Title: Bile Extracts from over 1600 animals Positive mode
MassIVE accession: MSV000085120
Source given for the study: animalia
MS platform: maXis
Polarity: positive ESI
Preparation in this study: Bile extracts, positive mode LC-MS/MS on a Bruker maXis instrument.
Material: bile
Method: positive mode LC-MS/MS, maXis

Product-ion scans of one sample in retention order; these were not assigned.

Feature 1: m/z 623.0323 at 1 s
623.032, 1000; 540.005, 956; 477.987, 364; 558.017, 339; 393.967, 225; 475.994, 225; 455.985, 197; 415.971, 145; 331.955, 125; 413.974, 124; 541.011, 98; 351.961, 83; 289.943, 74; 457.988, 63

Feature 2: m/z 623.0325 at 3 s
540.007, 1000; 623.032, 929; 477.989, 399; 558.016, 334; 393.970, 241; 475.993, 189; 455.986, 158; 413.976, 140; 331.950, 128; 415.975, 120; 541.009, 105; 351.960, 91; 289.942, 59; 478.986, 57

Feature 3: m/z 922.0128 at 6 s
922.022, 1000; 622.007, 57; 622.052, 51; 429.495, 44; 316.892, 44

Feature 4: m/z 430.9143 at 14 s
169.988, 1000; 158.966, 290; 226.952, 149; 185.963, 80; 221.016, 70; 214.002, 56; 120.004, 54; 150.016, 51; 216.920, 40

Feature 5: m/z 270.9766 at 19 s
135.004, 1000; 162.048, 115; 116.054, 110; 160.040, 110; 214.012, 90; 134.020, 65; 213.999, 63; 200.959, 62; 253.131, 53; 195.080, 48; 165.108, 47; 138.057, 46

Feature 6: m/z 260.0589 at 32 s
107.053, 1000; 104.108, 118; 126.023, 116; 121.068, 74; 201.032, 52; 100.075, 47; 184.083, 44; 125.005, 44; 139.092, 44; 147.047, 43

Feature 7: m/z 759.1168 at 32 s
622.027, 1000; 121.067, 319; 623.041, 136; 138.097, 106; 304.015, 100; 136.039, 63; 210.055, 62; 621.886, 58; 169.990, 52; 585.049, 43; 624.037, 43

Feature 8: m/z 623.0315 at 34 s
540.006, 1000; 623.033, 977; 477.987, 442; 558.017, 314; 475.992, 236; 393.968, 224; 455.983, 208; 413.975, 164; 541.012, 146; 331.955, 130; 415.962, 130; 333.945, 88; 351.955, 85; 457.987, 85

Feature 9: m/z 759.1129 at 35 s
622.033, 1000; 121.065, 322; 623.035, 167; 304.020, 156; 136.053, 87; 138.092, 70; 305.024, 54; 359.025, 51; 138.055, 45; 539.998, 44; 267.072, 44

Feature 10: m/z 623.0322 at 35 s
540.006, 1000; 623.031, 989; 558.018, 406; 477.983, 381; 475.993, 243; 393.968, 197; 415.971, 187; 413.977, 164; 541.006, 147; 455.985, 122; 331.958, 116; 351.956, 96; 478.988, 79; 269.936, 74

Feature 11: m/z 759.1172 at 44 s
622.030, 1000; 121.068, 360; 623.030, 225; 138.092, 135; 621.885, 51; 540.005, 41

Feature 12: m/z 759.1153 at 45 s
622.031, 1000; 121.067, 426; 623.031, 171; 138.093, 108; 540.010, 51

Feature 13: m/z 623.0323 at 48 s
540.005, 1000; 623.032, 858; 558.018, 392; 477.988, 362; 475.993, 251; 393.970, 243; 455.987, 206; 413.975, 190; 415.972, 164; 541.010, 153; 331.951, 140; 351.959, 105; 289.944, 89; 373.966, 82

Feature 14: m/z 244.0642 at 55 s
126.025, 1000; 108.015, 271; 125.996, 100; 128.021, 68; 141.106, 62; 225.162, 53

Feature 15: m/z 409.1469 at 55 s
120.082, 1000; 166.090, 248; 121.088, 164; 149.061, 143; 168.079, 111; 131.044, 107; 110.088, 79; 103.046, 77; 175.121, 77; 114.062, 70; 166.063, 66; 121.067, 60; 261.079, 56; 171.143, 55

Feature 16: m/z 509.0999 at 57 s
266.044, 1000; 148.006, 988; 268.043, 229; 267.051, 214; 244.072, 119; 126.026, 88; 246.059, 76; 244.038, 73; 267.018, 68; 248.010, 68; 245.063, 64; 124.105, 61; 244.009, 59; 302.066, 56

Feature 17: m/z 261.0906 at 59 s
121.069, 1000; 126.024, 812; 122.071, 189; 180.105, 132; 201.020, 105; 120.063, 102; 138.097, 82; 143.100, 82; 244.054, 76; 144.069, 67; 151.109, 66; 103.053, 65; 152.068, 64; 244.122, 59

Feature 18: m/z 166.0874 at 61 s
120.084, 1000; 103.057, 895; 103.035, 102; 121.086, 70; 104.058, 68; 107.053, 51; 118.065, 48; 95.061, 44

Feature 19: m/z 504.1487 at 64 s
126.025, 1000; 244.063, 817; 260.058, 123; 180.101, 81; 245.068, 66; 243.987, 43; 121.043, 41

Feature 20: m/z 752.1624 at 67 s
266.046, 1000; 148.008, 185; 267.047, 164; 265.982, 67; 409.056, 59

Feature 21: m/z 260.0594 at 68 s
121.067, 1000; 126.025, 356; 201.023, 115; 180.107, 75; 122.071, 71; 103.051, 52; 120.051, 48; 122.045, 40

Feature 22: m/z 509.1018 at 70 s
266.045, 1000; 148.006, 849; 409.066, 106; 267.045, 96; 268.046, 72; 126.022, 66; 302.059, 59; 128.019, 57; 246.063, 55; 265.985, 47; 248.035, 47; 291.019, 45; 149.999, 45

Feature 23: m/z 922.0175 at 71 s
922.016, 1000; 244.061, 217; 288.025, 216; 266.048, 181; 156.078, 78; 287.942, 74; 553.065, 63; 282.037, 52

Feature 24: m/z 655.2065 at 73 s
266.044, 1000; 147.117, 273; 267.052, 203; 148.003, 126; 412.149, 81; 169.104, 81; 265.982, 80; 268.043, 66; 156.073, 63; 622.031, 55; 267.001, 50; 152.075, 40

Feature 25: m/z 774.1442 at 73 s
288.022, 1000; 289.034, 215; 266.047, 182; 147.114, 112; 531.081, 100; 268.047, 90; 511.036, 86; 287.949, 80; 532.071, 76; 267.039, 72; 244.073, 71; 412.151, 71; 289.999, 62; 156.086, 60

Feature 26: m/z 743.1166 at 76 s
622.032, 1000; 105.072, 222; 122.099, 150; 623.000, 129; 623.042, 104; 122.071, 87; 621.928, 72; 106.078, 66; 539.986, 51; 288.018, 47

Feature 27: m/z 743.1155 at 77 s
622.026, 1000; 105.076, 247; 623.042, 148; 122.093, 142; 623.020, 116; 624.032, 72; 288.026, 69; 540.013, 62; 621.934, 50; 621.852, 40

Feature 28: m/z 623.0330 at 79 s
540.006, 1000; 623.032, 958; 477.985, 346; 558.019, 308; 475.993, 231; 393.971, 212; 455.987, 188; 415.972, 160; 413.976, 147; 331.954, 128; 541.007, 117; 351.954, 78; 289.941, 71; 457.986, 64

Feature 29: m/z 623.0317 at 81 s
540.006, 1000; 623.033, 975; 477.991, 415; 558.017, 326; 475.993, 234; 393.970, 229; 455.987, 225; 413.974, 181; 415.970, 156; 541.006, 112; 331.952, 108; 351.960, 96; 290.929, 80; 289.944, 78

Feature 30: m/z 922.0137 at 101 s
922.014, 1000; 327.046, 111; 147.115, 73; 301.145, 71; 175.118, 66; 622.018, 61; 790.008, 56; 451.151, 49; 305.068, 47; 577.710, 47; 349.092, 47

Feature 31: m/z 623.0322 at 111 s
623.031, 1000; 540.006, 961; 477.987, 356; 558.019, 319; 475.993, 225; 393.972, 223; 455.984, 164; 415.972, 150; 413.977, 146; 541.009, 123; 331.951, 108; 351.955, 87; 457.981, 58; 289.947, 57

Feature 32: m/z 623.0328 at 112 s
540.007, 1000; 623.031, 889; 477.990, 387; 558.016, 275; 393.970, 235; 475.993, 211; 455.988, 172; 415.971, 162; 413.976, 131; 331.953, 112; 541.010, 95; 289.944, 78; 351.956, 67; 353.953, 54

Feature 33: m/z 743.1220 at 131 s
622.027, 1000; 105.073, 271; 623.007, 110; 175.121, 85; 621.908, 74; 219.085, 58; 624.033, 45

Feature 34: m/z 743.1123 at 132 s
622.032, 1000; 105.075, 205; 623.041, 178; 621.890, 50; 122.099, 41

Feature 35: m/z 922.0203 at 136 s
922.017, 1000; 175.123, 120; 332.042, 78; 332.116, 76; 298.162, 70; 175.093, 65; 490.068, 57; 284.146, 47

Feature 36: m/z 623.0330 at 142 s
540.005, 1000; 623.033, 987; 477.990, 460; 558.017, 401; 475.995, 248; 393.970, 246; 455.985, 224; 413.977, 170; 415.974, 153; 331.953, 150; 541.007, 129; 351.960, 86; 457.984, 84; 287.947, 55

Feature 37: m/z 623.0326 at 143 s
540.007, 1000; 623.031, 900; 477.988, 415; 558.017, 339; 393.971, 266; 475.992, 234; 455.984, 212; 413.978, 171; 415.970, 160; 541.009, 128; 331.955, 119; 351.962, 89; 289.944, 84; 478.990, 63

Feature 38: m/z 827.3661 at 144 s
425.177, 1000; 622.028, 738; 249.149, 635; 188.073, 412; 426.182, 338; 217.036, 231; 623.020, 161; 205.096, 129; 621.884, 114; 199.019, 90; 231.137, 77; 250.153, 77; 249.106, 69; 189.070, 68

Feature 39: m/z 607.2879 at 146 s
188.073, 1000; 205.098, 163; 189.078, 129; 146.060, 119; 159.096, 71; 147.110, 40; 129.104, 40; 203.142, 40

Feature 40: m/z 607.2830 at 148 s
188.069, 1000; 146.064, 216; 205.101, 103; 605.312, 75; 147.066, 57; 262.134, 54; 130.090, 46; 191.145, 46; 402.161, 41

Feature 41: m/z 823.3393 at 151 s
247.131, 1000; 423.160, 844; 424.165, 246; 248.134, 131; 189.130, 58; 425.171, 55; 622.031, 43

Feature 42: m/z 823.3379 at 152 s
247.131, 1000; 423.161, 868; 424.164, 186; 248.134, 149; 189.127, 42

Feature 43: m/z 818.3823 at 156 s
189.128, 1000; 207.139, 708; 247.129, 635; 423.160, 528; 225.148, 349; 190.133, 161; 123.120, 131; 208.143, 119; 147.123, 52; 226.151, 42

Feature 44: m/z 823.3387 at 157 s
247.130, 1000; 423.161, 933; 424.163, 189; 248.134, 130

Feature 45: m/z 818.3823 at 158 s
189.128, 1000; 423.159, 577; 207.138, 574; 247.130, 531; 225.147, 395; 123.118, 206; 423.105, 120; 190.134, 116; 147.119, 107; 226.154, 97; 208.134, 84; 145.104, 61; 124.126, 58; 159.034, 57

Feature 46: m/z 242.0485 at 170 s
144.083, 1000; 117.073, 155; 143.076, 132; 145.087, 127; 115.052, 59; 118.077, 56; 143.049, 52; 134.059, 44; 126.978, 43

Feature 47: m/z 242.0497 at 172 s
144.082, 1000; 143.076, 150; 145.089, 130; 118.066, 109; 117.073, 106; 145.059, 70; 128.052, 47; 143.039, 46; 130.043, 41; 142.061, 41; 212.094, 40

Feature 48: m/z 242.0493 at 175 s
144.082, 1000; 143.076, 229; 117.073, 136; 145.087, 96; 155.067, 95; 115.058, 51; 131.057, 46; 103.058, 41

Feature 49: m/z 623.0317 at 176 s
540.005, 1000; 623.032, 957; 477.991, 404; 558.015, 307; 475.996, 242; 393.970, 240; 455.986, 203; 415.972, 153; 413.975, 126; 541.007, 123; 331.954, 118; 351.959, 96; 457.981, 79; 289.945, 75

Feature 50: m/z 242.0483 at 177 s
144.083, 1000; 143.075, 239; 117.074, 122; 115.061, 71; 113.111, 62; 115.036, 59; 136.093, 53; 195.119, 49; 226.214, 49; 132.076, 45

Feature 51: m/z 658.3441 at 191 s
187.107, 1000; 274.103, 953; 256.093, 744; 373.167, 683; 345.174, 370; 472.236, 322; 175.118, 232; 374.167, 215; 145.060, 211; 444.247, 200; 328.140, 170; 355.153, 158; 201.131, 147; 257.095, 138

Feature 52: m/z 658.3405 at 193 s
373.168, 1000; 274.099, 869; 187.109, 827; 256.094, 712; 345.176, 330; 472.234, 303; 355.160, 236; 328.150, 213; 444.245, 213; 374.175, 172; 286.167, 150; 127.053, 141; 229.117, 130; 427.211, 127

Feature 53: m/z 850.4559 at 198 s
850.454, 1000; 848.408, 92; 847.359, 68; 815.422, 62; 487.226, 62; 788.437, 59; 347.114, 56; 315.152, 54; 756.274, 54; 227.132, 53; 231.027, 53; 518.222, 53; 130.063, 53; 228.103, 51

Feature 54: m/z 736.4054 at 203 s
736.407, 1000; 155.085, 96; 172.119, 96; 720.288, 87; 521.283, 86; 622.014, 86; 226.115, 85; 509.277, 78; 120.086, 74; 229.148, 74; 282.133, 71; 323.205, 70; 338.138, 69; 393.219, 68

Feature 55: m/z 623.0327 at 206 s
540.006, 1000; 623.032, 890; 477.989, 402; 558.016, 383; 475.992, 257; 393.968, 218; 455.988, 216; 413.973, 165; 331.953, 147; 415.969, 128; 541.010, 122; 351.960, 108; 457.982, 74; 289.945, 73

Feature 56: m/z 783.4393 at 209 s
783.440, 1000; 398.221, 180; 171.080, 166; 398.241, 151; 514.293, 134; 755.452, 123; 270.146, 116; 756.454, 85; 242.146, 84; 526.295, 84; 527.300, 76; 129.105, 70; 755.393, 67; 542.276, 66

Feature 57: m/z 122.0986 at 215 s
105.072, 1000; 103.058, 612; 106.076, 226; 104.062, 130

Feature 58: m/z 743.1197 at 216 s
622.029, 1000; 105.073, 228; 623.034, 130; 122.097, 53

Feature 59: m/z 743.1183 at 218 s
622.030, 1000; 105.074, 243; 623.028, 153; 122.099, 101; 621.903, 47; 540.004, 45

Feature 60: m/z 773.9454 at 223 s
462.265, 1000; 480.276, 405; 463.269, 299; 498.287, 260; 337.251, 158; 481.280, 127; 516.296, 99; 464.268, 86; 499.289, 79; 338.255, 45

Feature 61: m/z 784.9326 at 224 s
462.264, 1000; 463.270, 325; 480.275, 324; 337.251, 196; 498.286, 162; 484.235, 101; 481.279, 99; 464.266, 92; 538.275, 68; 516.299, 51; 485.238, 50; 338.253, 47; 499.286, 47

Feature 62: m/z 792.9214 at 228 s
462.265, 1000; 480.275, 313; 463.268, 295; 337.250, 186; 498.285, 147; 500.214, 126; 481.280, 95; 464.267, 94; 554.248, 64; 518.225, 51; 338.253, 41; 516.296, 40

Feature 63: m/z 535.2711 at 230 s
462.266, 1000; 500.215, 342; 337.251, 338; 463.270, 288; 518.223, 191; 338.254, 117; 464.267, 101; 501.214, 95; 319.241, 86; 480.278, 84; 227.143, 76; 126.023, 70; 208.063, 68; 519.224, 67

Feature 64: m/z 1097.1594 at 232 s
646.420, 1000; 647.425, 419; 498.287, 350; 480.278, 307; 462.266, 275; 131.131, 262; 1031.596, 197; 516.296, 169; 648.420, 139; 499.293, 115; 1032.596, 102; 463.271, 91; 481.276, 85; 1033.600, 78

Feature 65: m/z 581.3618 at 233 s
131.131, 1000; 462.267, 844; 337.252, 445; 463.269, 268; 480.272, 151; 464.268, 136; 114.106, 108; 338.252, 101; 319.239, 89; 227.143, 84; 126.022, 75; 208.064, 67; 481.281, 55; 209.139, 50

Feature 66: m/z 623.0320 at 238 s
540.006, 1000; 623.031, 886; 477.990, 392; 558.016, 312; 475.993, 244; 393.969, 231; 455.988, 214; 413.976, 151; 415.971, 142; 331.954, 117; 541.007, 116; 351.958, 87; 289.946, 83; 353.956, 54

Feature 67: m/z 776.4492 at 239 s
462.266, 1000; 480.277, 557; 463.270, 328; 498.287, 247; 337.251, 214; 481.279, 168; 464.268, 99; 516.299, 83; 499.292, 78; 338.254, 65; 482.277, 55

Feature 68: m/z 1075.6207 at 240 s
506.292, 1000; 524.303, 446; 542.313, 344; 507.296, 313; 494.292, 270; 560.323, 250; 170.050, 157; 525.306, 136; 337.251, 124; 543.318, 124; 462.266, 116; 495.296, 98; 508.293, 94; 512.302, 81

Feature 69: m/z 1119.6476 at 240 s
506.292, 1000; 524.304, 374; 507.296, 331; 560.324, 235; 542.314, 234; 525.306, 122; 170.051, 121; 337.252, 99; 508.292, 85; 561.327, 78; 543.318, 70

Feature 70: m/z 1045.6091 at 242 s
494.292, 1000; 495.296, 305; 512.302, 223; 462.265, 218; 464.280, 124; 530.314, 107; 480.276, 100; 496.293, 93; 463.270, 72; 513.306, 72; 498.288, 63; 465.283, 40

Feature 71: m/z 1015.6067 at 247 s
464.280, 1000; 462.266, 563; 494.292, 417; 465.284, 317; 480.277, 245; 482.292, 186; 463.269, 155; 495.295, 137; 498.286, 137; 512.304, 101; 466.283, 97; 337.250, 86; 481.281, 74; 483.294, 54

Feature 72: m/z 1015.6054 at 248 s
464.281, 1000; 494.292, 416; 462.266, 401; 465.284, 301; 482.291, 185; 480.276, 183; 495.296, 146; 463.269, 118; 498.286, 109; 466.282, 105; 512.304, 93; 483.294, 55; 337.254, 54; 481.279, 54

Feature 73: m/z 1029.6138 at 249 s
494.291, 1000; 464.281, 429; 495.295, 322; 512.303, 161; 465.285, 143; 496.292, 82; 530.314, 68; 482.289, 66; 513.303, 46; 339.270, 43; 506.288, 42

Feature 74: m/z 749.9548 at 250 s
464.281, 1000; 465.284, 303; 482.292, 124; 466.282, 88

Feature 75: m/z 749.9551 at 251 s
464.281, 1000; 465.284, 312; 482.292, 109; 466.282, 90

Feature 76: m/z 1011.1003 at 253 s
464.280, 1000; 482.291, 448; 522.285, 406; 465.284, 286; 462.268, 180; 500.302, 177; 480.278, 164; 498.287, 159; 494.293, 155; 483.297, 121; 523.289, 115; 999.607, 98; 516.296, 81; 466.283, 79

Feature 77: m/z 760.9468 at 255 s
464.282, 1000; 522.284, 385; 465.285, 277; 504.275, 191; 462.266, 160; 486.263, 141; 482.292, 122; 523.290, 117; 466.281, 100; 505.282, 55; 487.269, 52; 480.280, 52; 524.287, 49; 483.294, 45

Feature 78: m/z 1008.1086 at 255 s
464.283, 1000; 522.287, 521; 482.293, 510; 465.285, 410; 466.282, 209; 500.301, 193; 462.267, 160; 480.277, 155; 523.286, 153; 498.289, 132; 467.283, 130; 516.296, 127; 483.295, 119; 999.602, 104

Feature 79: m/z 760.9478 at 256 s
464.282, 1000; 522.285, 388; 465.285, 311; 486.265, 212; 504.276, 211; 482.294, 196; 462.267, 146; 523.289, 137; 466.281, 117; 505.277, 62; 480.281, 61; 463.271, 60; 524.283, 51; 487.274, 48

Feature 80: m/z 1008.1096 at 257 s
464.282, 1000; 522.286, 596; 482.293, 473; 465.284, 373; 466.280, 191; 483.298, 162; 500.303, 154; 523.288, 154; 480.282, 153; 462.266, 141; 498.288, 140; 467.284, 102; 516.298, 95; 484.289, 87

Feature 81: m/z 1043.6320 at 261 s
508.308, 1000; 509.311, 323; 526.317, 202; 464.281, 127; 510.307, 102; 544.327, 89; 170.050, 89; 546.310, 67; 527.318, 58; 339.266, 49; 465.283, 42

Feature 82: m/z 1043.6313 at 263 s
508.307, 1000; 509.311, 315; 526.319, 214; 464.281, 115; 544.327, 91; 510.309, 83; 170.050, 80; 527.324, 68; 465.285, 44; 339.266, 40

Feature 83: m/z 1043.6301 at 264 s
508.308, 1000; 509.311, 308; 526.318, 222; 464.281, 130; 544.328, 92; 510.309, 88; 170.050, 74; 527.321, 66; 465.283, 40

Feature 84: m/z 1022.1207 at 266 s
464.281, 1000; 508.308, 700; 482.293, 447; 526.318, 444; 544.330, 421; 465.285, 321; 509.311, 226; 500.303, 190; 527.321, 155; 483.295, 141; 545.332, 129; 999.605, 125; 466.283, 97; 1000.609, 77

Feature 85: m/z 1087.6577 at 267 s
508.308, 1000; 509.311, 316; 526.318, 215; 510.310, 91; 544.330, 83; 170.050, 77; 527.321, 70

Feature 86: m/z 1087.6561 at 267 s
508.307, 1000; 509.311, 308; 526.318, 203; 510.309, 94; 170.050, 77; 544.327, 74; 527.322, 64

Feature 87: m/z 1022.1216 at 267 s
464.281, 1000; 508.308, 704; 482.293, 456; 526.318, 455; 544.330, 405; 465.285, 323; 509.312, 235; 500.303, 180; 527.323, 154; 483.296, 145; 545.333, 132; 999.606, 117; 466.284, 91; 1000.601, 76

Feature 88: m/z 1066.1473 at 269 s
508.308, 1000; 526.319, 631; 544.329, 561; 509.312, 337; 527.323, 219; 545.334, 176; 510.310, 104; 528.321, 65; 546.328, 63; 464.281, 57; 566.314, 44

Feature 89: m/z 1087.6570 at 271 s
508.307, 1000; 509.310, 305; 526.318, 215; 510.309, 87; 544.328, 83; 170.050, 66; 527.322, 64

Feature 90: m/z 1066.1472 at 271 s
508.307, 1000; 526.318, 658; 544.328, 572; 509.311, 347; 527.321, 214; 545.333, 177; 510.310, 112; 528.321, 69; 464.281, 62; 546.329, 58; 566.309, 48

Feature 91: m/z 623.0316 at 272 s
623.032, 1000; 540.005, 979; 477.989, 401; 558.017, 341; 475.993, 274; 393.970, 226; 455.987, 206; 413.978, 152; 415.972, 127; 541.006, 109; 331.951, 104; 351.959, 74; 457.985, 74; 289.943, 69
